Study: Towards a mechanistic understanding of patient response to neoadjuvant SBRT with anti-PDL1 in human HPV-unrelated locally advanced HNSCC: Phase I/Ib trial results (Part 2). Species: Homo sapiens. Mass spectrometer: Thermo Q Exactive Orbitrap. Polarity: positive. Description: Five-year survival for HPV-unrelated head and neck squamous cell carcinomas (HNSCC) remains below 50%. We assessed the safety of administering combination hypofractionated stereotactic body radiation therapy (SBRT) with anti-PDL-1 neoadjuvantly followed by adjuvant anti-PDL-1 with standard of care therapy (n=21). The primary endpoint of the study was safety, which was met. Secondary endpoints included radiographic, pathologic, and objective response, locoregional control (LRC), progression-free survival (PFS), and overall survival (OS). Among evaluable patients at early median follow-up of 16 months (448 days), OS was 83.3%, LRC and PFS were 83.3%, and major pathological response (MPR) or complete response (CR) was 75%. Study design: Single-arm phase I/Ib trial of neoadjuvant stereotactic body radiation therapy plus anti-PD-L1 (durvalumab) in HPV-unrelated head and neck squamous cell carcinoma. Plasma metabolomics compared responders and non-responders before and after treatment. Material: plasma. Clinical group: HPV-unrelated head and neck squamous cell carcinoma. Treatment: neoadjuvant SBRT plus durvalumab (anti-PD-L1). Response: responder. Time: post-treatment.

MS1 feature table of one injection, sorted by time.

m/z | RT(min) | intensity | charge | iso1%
427.981 | 0.89 | 1.4e5 | - | -
426.982 | 0.89 | 1.3e5 | - | -
446.003 | 0.89 | 1.0e5 | - | -
145.513 | 0.89 | 4.5e4 | - | -
85.028 | 0.89 | 3.8e4 | - | -
142.086 | 0.89 | 3.6e4 | - | -
186.112 | 0.89 | 3.3e4 | - | -
535.948 | 0.89 | 8.2e4 | - | -
169.097 | 0.89 | 5.0e4 | - | -
73.065 | 0.89 | 4.7e4 | - | -
384.987 | 0.89 | 4.2e4 | - | -
466.951 | 0.89 | 4.2e4 | - | -
154.518 | 0.89 | 4.0e4 | - | -
293.973 | 0.89 | 3.9e4 | - | -
362.983 | 0.89 | 3.6e4 | - | -
124.039 | 0.89 | 3.1e4 | - | -
291.975 | 0.90 | 2.2e5 | - | -
473.949 | 0.90 | 1.9e5 | - | -
319.013 | 0.90 | 8.7e4 | - | -
201.955 | 0.90 | 8.0e4 | - | -
324.128 | 0.90 | 6.8e4 | - | -
359.008 | 0.90 | 6.5e4 | - | -
475.945 | 0.90 | 5.7e4 | - | -
538.957 | 0.90 | 4.5e4 | - | -
294.959 | 0.90 | 4.0e4 | - | -
285.984 | 0.90 | 3.5e4 | - | -
332.004 | 0.91 | 2.0e5 | - | -
464.954 | 0.91 | 9.9e4 | - | -
328.014 | 0.91 | 7.9e4 | - | -
196.993 | 0.91 | 7.5e4 | - | -
84.056 | 0.91 | 6.0e4 | - | -
245.980 | 0.91 | 4.8e4 | - | -
150.027 | 0.91 | 4.7e4 | - | -
349.017 | 0.91 | 4.0e4 | - | -
304.024 | 0.91 | 3.5e4 | - | -
210.009 | 0.91 | 3.2e4 | - | -
329.985 | 0.91 | 3.1e4 | - | -
347.929 | 0.91 | 2.8e4 | - | -
310.003 | 0.91 | 1.1e5 | - | -
162.149 | 0.91 | 7.6e4 | - | -
235.003 | 0.91 | 6.2e4 | - | -
314.982 | 0.91 | 5.4e4 | - | -
490.975 | 0.91 | 3.5e4 | - | -
109.101 | 0.92 | 4.4e4 | - | -
266.014 | 0.92 | 3.6e4 | - | -
157.086 | 0.92 | 3.5e4 | - | -
329.034 | 0.92 | 3.5e4 | - | -
342.015 | 0.92 | 3.2e4 | - | -
167.017 | 0.93 | 5.6e4 | - | -
112.520 | 0.93 | 4.9e4 | - | -
85.078 | 0.93 | 3.7e4 | - | -
304.998 | 0.93 | 3.4e4 | - | -
209.064 | 0.93 | 2.9e4 | - | -
196.008 | 0.94 | 1.8e5 | - | -
332.977 | 0.94 | 1.3e5 | - | -
240.987 | 0.94 | 9.9e4 | - | -
219.966 | 0.94 | 9.2e4 | - | -
144.997 | 0.94 | 6.2e4 | - | -
144.066 | 0.94 | 4.4e4 | - | -
142.123 | 0.94 | 4.4e4 | - | -
238.001 | 0.94 | 3.2e4 | - | -
169.013 | 0.94 | 3.1e4 | - | -
345.980 | 0.94 | 2.9e4 | - | -
291.951 | 0.94 | 3.1e5 | - | -
281.922 | 0.94 | 1.6e5 | - | -
322.949 | 0.94 | 1.1e5 | - | -
166.018 | 0.94 | 6.1e4 | - | -
282.930 | 0.94 | 5.9e4 | - | -
172.992 | 0.94 | 4.8e4 | - | -
92.071 | 0.94 | 4.4e4 | - | -
170.010 | 0.94 | 4.3e4 | - | -
324.945 | 0.94 | 2.9e4 | - | -
224.988 | 0.94 | 2.6e4 | - | -
214.003 | 0.95 | 8.3e4 | - | -
172.977 | 0.95 | 2.5e5 | - | -
99.014 | 0.95 | 4.8e4 | - | -
194.049 | 0.95 | 4.3e4 | - | -
179.093 | 0.96 | 2.9e4 | - | -
152.003 | 0.97 | 7.3e4 | - | -
153.002 | 0.97 | 6.0e4 | - | -
264.964 | 0.97 | 4.7e4 | - | -
112.519 | 0.97 | 4.0e4 | - | -
306.003 | 0.97 | 3.3e4 | - | -
127.967 | 0.97 | 2.3e4 | - | -
196.045 | 0.97 | 3.5e5 | - | -
133.105 | 0.97 | 3.2e5 | - | -
224.039 | 0.97 | 2.1e5 | - | -
283.919 | 0.97 | 5.1e4 | - | -
232.953 | 0.97 | 4.0e4 | - | -
158.977 | 0.97 | 3.3e4 | - | -
349.993 | 0.97 | 2.8e4 | - | -
139.112 | 0.97 | 2.3e4 | - | -
126.055 | 0.97 | 2.0e4 | - | -
154.997 | 0.99 | 4.6e4 | - | -
130.982 | 0.99 | 4.2e4 | - | -
162.058 | 0.99 | 3.4e4 | - | -
155.001 | 0.99 | 2.3e4 | - | -
201.024 | 1.00 | 4.6e4 | - | -
195.048 | 1.00 | 3.6e4 | - | -
223.043 | 1.00 | 2.6e4 | - | -
